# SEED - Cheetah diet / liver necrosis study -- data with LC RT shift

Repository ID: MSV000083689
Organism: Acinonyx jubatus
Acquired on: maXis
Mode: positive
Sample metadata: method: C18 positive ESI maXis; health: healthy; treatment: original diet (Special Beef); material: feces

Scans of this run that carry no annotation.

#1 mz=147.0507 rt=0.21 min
68.983  22
69.984  3
70.980  4
84.081  5
84.960  100
85.963  5
86.994  26
88.954  7
99.030  6
102.970  9
105.003  10
116.932  3
117.039  4
119.031  4
123.012  6

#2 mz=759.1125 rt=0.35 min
121.066  30
122.069  3
138.092  14
622.029  100
623.032  17
624.030  3

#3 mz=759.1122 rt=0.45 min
121.066  35
122.069  3
138.093  14
139.095  2
540.007  3
622.029  100
623.034  16

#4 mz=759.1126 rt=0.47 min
121.066  36
122.070  3
138.092  15
540.008  4
622.029  100
623.034  14
624.032  2

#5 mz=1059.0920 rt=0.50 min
121.066  100
122.070  9
138.092  68
139.096  5
176.067  4
922.001  36
923.006  14

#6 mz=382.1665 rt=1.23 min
84.960  5
138.022  10
156.034  15
174.046  8
184.030  97
185.031  7
202.039  100
203.043  8
220.049  26
221.055  3
255.103  2
283.098  21
301.108  4

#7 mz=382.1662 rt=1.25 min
84.960  8
138.026  5
156.035  10
174.045  4
184.030  98
185.036  4
192.058  2
202.039  100
203.046  5
220.051  30
221.055  2
283.097  15
284.101  2
301.111  6

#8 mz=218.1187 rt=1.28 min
82.066  7
100.077  7
105.073  4
118.945  7
119.050  4
122.058  100
128.055  9
137.060  43
138.025  13
140.063  4
146.065  14
153.993  5
156.011  12
156.034  18
172.006  6
174.025  4
174.046  15
190.015  5

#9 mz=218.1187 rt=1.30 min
100.076  25
118.944  6
119.050  10
122.059  100
128.057  15
137.061  73
138.022  8
140.069  5
146.067  24
156.011  7
156.034  28
157.041  4
172.008  12
174.048  16
176.980  3
185.987  9
192.055  5

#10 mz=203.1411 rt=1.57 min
84.960  100
85.965  5
86.101  7
97.970  11
100.931  6
102.951  8
102.971  10
118.942  13
128.940  6
138.024  7
143.001  6
156.037  6

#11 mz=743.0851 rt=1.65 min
105.070  14
122.058  7
122.097  16
621.926  2
622.028  100
623.029  15
644.012  43
645.012  7

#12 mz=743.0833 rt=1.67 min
105.071  13
106.074  3
122.057  11
122.096  17
477.990  5
622.028  100
622.145  3
623.033  15
644.011  54
645.004  4

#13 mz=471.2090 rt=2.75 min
85.030  5
86.061  6
128.072  5
132.064  17
155.087  4
166.045  4
173.094  8
195.078  75
196.082  9
213.086  7
213.123  4
223.072  100
224.074  10
232.146  5
237.126  7
267.105  4
294.147  10
295.152  4
322.140  9

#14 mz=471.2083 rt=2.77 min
110.071  3
120.046  5
121.079  3
132.066  18
161.073  4
166.051  5
195.078  89
196.081  6
214.122  3
223.072  100
224.076  26
230.120  3
231.132  3
232.147  3
237.124  4
238.125  3
252.141  3
278.129  3
294.147  10
297.768  3
322.144  9
391.204  3
468.283  3

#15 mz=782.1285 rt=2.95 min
144.082  100
145.085  9
161.109  15
622.031  19
623.036  2

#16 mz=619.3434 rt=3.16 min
128.073  4
129.104  4
173.094  4
225.126  4
289.944  6
311.949  4
331.955  8
349.967  7
351.962  5
353.955  4
359.208  8
373.965  4
387.204  12
388.204  5
391.977  5
393.971  24
395.967  4
413.980  15
415.974  14
455.988  22
457.982  6
458.276  14
459.277  6
475.995  21
477.990  34
540.007  100
541.007  8
558.018  38

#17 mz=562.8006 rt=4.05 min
70.066  9
86.097  5
87.058  4
120.083  4
127.051  4
136.075  5
137.060  28
151.040  48
152.042  4
169.135  4
171.078  5
172.073  8
179.071  17
180.104  5
183.150  6
201.124  3
214.118  4
215.140  100
216.145  10
217.086  5
241.093  5
313.192  4
353.117  3
370.136  3
388.151  4
424.185  3
452.168  3
470.200  3

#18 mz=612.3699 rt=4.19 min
86.096  4
120.081  4
127.049  2
136.076  3
137.060  4
151.042  3
155.085  4
157.131  7
171.115  6
177.107  2
179.072  14
181.050  100
182.056  19
185.128  13
209.141  4
227.107  8
242.152  3
270.187  3
279.137  3
327.235  3
340.188  5
341.182  2
341.222  3
356.154  2
411.255  3
431.267  3
481.258  2
609.336  2

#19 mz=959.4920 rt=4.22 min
101.058  7
129.102  10
147.076  6
155.082  7
173.093  9
185.095  8
189.085  10
216.099  7
226.088  8
228.131  14
229.118  10
230.111  9
246.148  16
262.125  11
295.140  17
313.150  15
314.162  6
329.181  8
331.157  7
333.180  12
430.231  100
431.236  21
543.266  7
543.318  10
732.317  6
758.401  8
955.588  7
956.589  7

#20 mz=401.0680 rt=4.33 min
84.961  6
137.027  6
156.014  6
253.124  5
255.066  100
256.068  22
257.075  6
265.055  5
274.041  30
275.050  10
283.046  14
284.055  11
293.011  29
295.020  10
311.024  48
329.035  48
330.042  6
331.045  16
339.020  12
357.034  8
360.136  6
363.039  6

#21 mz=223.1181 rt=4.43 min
103.055  5
105.070  7
125.015  5
126.027  15
127.032  13
139.037  4
145.090  11
146.065  5
146.101  6
157.068  4
158.098  9
170.077  12
173.086  12
174.092  100
175.096  7
185.104  6
186.098  5
187.096  9
188.109  24
202.124  75
203.125  14
205.055  11
207.048  5

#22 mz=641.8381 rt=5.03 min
70.065  13
180.103  16
187.144  24
199.110  10
217.122  100
218.123  12
219.145  13
245.131  32
303.175  6
308.108  11
362.171  5
373.268  9
398.204  6
410.175  6
465.250  7
467.246  6
482.256  5
507.224  24
626.300  8
627.302  6

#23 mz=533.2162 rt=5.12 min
142.939  100
145.103  5
355.260  5
413.271  29
414.270  12
417.237  15
418.254  7
433.219  4
435.189  4
435.248  5
463.234  6
533.213  14

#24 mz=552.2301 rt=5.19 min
109.101  4
135.118  5
147.118  4
149.134  4
154.935  5
201.164  5
243.216  5
319.158  5
393.211  13
395.228  86
396.229  29
411.216  13
412.218  4
413.237  100
414.242  26
415.243  8
429.230  5
431.248  30
432.253  10
491.178  4
493.193  91
494.199  22
495.194  11
511.202  60
512.208  17
513.204  10
529.203  7
549.342  4

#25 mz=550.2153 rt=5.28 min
411.222  28
412.224  9
413.231  2
429.231  29
430.236  11
447.244  77
448.246  20
465.253  5
509.189  48
510.189  16
511.204  3
527.199  100
528.203  25
529.199  8
545.208  24
546.215  9
547.212  2
547.315  2

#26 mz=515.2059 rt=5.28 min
142.940  71
229.072  3
311.120  3
395.258  100
396.256  23
397.315  3
417.237  9
435.248  12
436.233  3
512.307  4
515.205  5

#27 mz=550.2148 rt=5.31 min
102.021  4
395.226  9
411.224  34
412.222  16
429.179  5
429.232  41
430.239  13
431.245  4
447.243  68
448.251  22
449.249  8
465.254  5
493.197  8
509.187  46
510.188  9
511.202  9
512.182  4
527.199  100
528.202  29
529.210  13
545.211  20
546.209  4
547.329  5
548.325  4

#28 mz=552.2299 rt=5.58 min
135.116  3
147.118  5
161.135  5
201.164  3
215.179  3
357.279  7
395.227  81
396.229  19
397.235  4
399.118  2
413.237  100
414.241  27
415.244  5
431.248  35
432.252  9
449.258  6
450.260  3
493.194  82
494.197  27
495.195  6
511.204  96
512.209  30
513.205  9
529.213  85
530.216  26
531.217  6
547.224  28
548.224  5

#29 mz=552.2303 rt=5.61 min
147.118  5
180.103  30
303.171  9
319.156  5
329.115  7
347.131  10
357.278  8
365.142  5
395.227  81
396.230  25
413.238  98
414.242  30
415.244  5
427.085  6
431.248  41
432.252  11
449.257  7
493.193  83
494.196  23
495.194  9
511.205  100
512.208  33
513.208  11
529.214  90
530.219  26
531.215  7
547.227  22
548.230  5

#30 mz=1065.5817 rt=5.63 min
180.103  13
181.108  4
303.171  100
304.174  18
468.249  16
469.253  4
593.331  27
594.334  9
595.342  2
615.308  2
631.276  2
653.131  2

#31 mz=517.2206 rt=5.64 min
142.939  100
180.102  34
215.182  5
303.170  7
329.121  14
330.124  6
347.127  28
348.132  12
365.112  5
365.140  13
397.270  9
419.253  7
429.232  19
514.356  39
515.361  13

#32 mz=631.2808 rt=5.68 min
180.105  17
181.108  3
204.033  3
303.167  7
329.119  57
330.121  10
341.120  7
347.130  93
348.132  15
349.131  4
359.132  13
365.139  61
366.143  12
377.135  8
383.133  6
385.148  4
400.133  7
401.137  7
452.181  12
453.188  6
506.199  21
507.198  6
508.213  36
509.218  11
524.208  6
588.283  3
593.337  4
631.280  100

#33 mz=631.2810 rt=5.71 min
180.104  10
212.019  9
224.065  6
329.119  77
330.123  11
341.123  7
347.129  100
348.136  13
349.136  5
359.127  18
365.141  76
366.143  15
377.136  13
383.130  6
401.135  8
452.184  6
506.196  14
508.214  34
509.216  19
534.170  5
629.402  11
631.278  97

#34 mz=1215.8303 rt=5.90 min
413.239  3
431.249  4
805.530  8
806.536  4
823.539  100
824.543  54
825.547  15
826.548  3
841.550  14
842.554  8
843.553  2
1215.829  7

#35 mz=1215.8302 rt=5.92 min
805.530  4
823.539  100
824.543  52
825.545  14
826.547  3
1215.828  2

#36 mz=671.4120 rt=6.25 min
137.057  5
140.068  7
184.074  4
277.143  9
278.139  5
279.197  8
283.117  6
339.266  4
357.278  10
358.288  6
413.237  6
431.248  8
627.387  5
671.413  100

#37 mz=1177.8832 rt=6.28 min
339.269  10
340.273  3
357.280  100
358.283  44
359.287  6
375.290  30
376.294  8
393.301  3
767.581  5
768.585  3
785.592  24
786.595  13
787.599  4

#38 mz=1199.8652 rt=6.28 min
415.283  100
416.287  26
417.290  4
433.293  12
434.297  3
807.574  17
808.577  9
809.580  3

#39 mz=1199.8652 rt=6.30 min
415.283  100
416.287  26
417.290  4
433.294  12
434.297  3
807.574  18
808.577  10
809.581  3

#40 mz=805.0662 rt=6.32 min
357.280  26
358.283  7
413.268  26
414.271  7
415.283  100
416.286  20
417.289  2
433.294  12
434.297  2
449.258  2
608.418  5
608.921  4

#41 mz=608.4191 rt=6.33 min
135.118  3
147.118  3
161.134  4
175.149  4
195.139  3
215.181  4
221.154  5
247.170  4
261.187  4
275.203  4
339.270  4
357.280  100
358.283  26
359.287  5
395.228  3
411.266  3
413.238  9
429.231  13
430.234  3
431.248  36
432.252  9
447.243  13
448.244  4
449.259  34
450.261  10
465.253  4
467.270  13
468.273  4

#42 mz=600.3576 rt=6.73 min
309.154  3
559.330  31
560.326  11
577.282  7
577.341  100
578.344  31
579.352  8
595.356  26
596.357  8

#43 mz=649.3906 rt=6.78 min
301.162  5
649.392  100

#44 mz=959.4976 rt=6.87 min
169.051  5
959.495  100

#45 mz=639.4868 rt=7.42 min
321.210  23
322.214  3
324.265  3
339.222  84
340.226  27
341.228  5
357.232  100
358.237  24
359.236  3
375.244  32
376.248  12
521.327  3
639.487  30

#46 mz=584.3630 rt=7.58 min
543.332  22
544.335  14
561.350  100
562.350  39
563.345  5
579.361  31
580.361  14
581.369  7

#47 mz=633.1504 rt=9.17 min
73.048  2
91.059  2
121.061  2
123.041  4
181.081  2
223.065  6
224.066  2
225.047  4
237.111  2
253.103  2
255.120  2
268.997  3
281.057  4
283.051  3
286.011  4
287.006  5
288.006  2
299.060  2
301.067  3
355.070  3
356.070  3
357.069  8
360.035  2
361.029  2
373.100  2
631.320  2
631.490  2
633.151  100

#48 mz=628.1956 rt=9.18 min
73.047  14
149.046  8
207.036  8
211.096  8
223.064  73
224.065  15
225.045  44
237.107  7
267.001  18
267.994  11
281.054  19
282.053  10
285.010  53
297.081  13
299.065  54
300.065  13
301.061  8
341.018  16
355.072  100
356.071  36
357.071  24
359.029  25
360.027  12
361.023  9
371.104  23
372.100  15
429.088  11
430.092  7

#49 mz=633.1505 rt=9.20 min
184.890  5
223.063  4
267.120  4
301.057  6
357.075  5
358.085  4
630.607  4
631.469  5
633.148  100

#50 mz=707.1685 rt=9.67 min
151.044  1
169.049  1
223.066  3
224.064  1
225.048  3
226.045  1
267.003  3
283.054  2
285.017  2
286.016  1
299.066  2
300.070  2
342.019  2
343.013  2
355.076  4
356.072  3
357.069  5
358.069  3
359.028  4
360.034  2
361.023  1
371.107  2
372.105  1
373.097  2
431.091  2
432.086  1
705.500  1
707.169  100

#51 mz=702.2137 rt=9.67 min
73.048  7
149.048  7
167.057  9
209.082  6
223.066  31
224.066  11
225.043  15
226.041  5
267.002  22
281.051  19
285.013  19
286.016  10
297.085  6
299.064  37
300.063  15
341.022  22
343.013  11
355.072  100
356.070  35
357.069  25
359.028  30
360.033  8
371.105  14
372.105  7
373.090  7
429.087  10
430.089  12
445.120  6
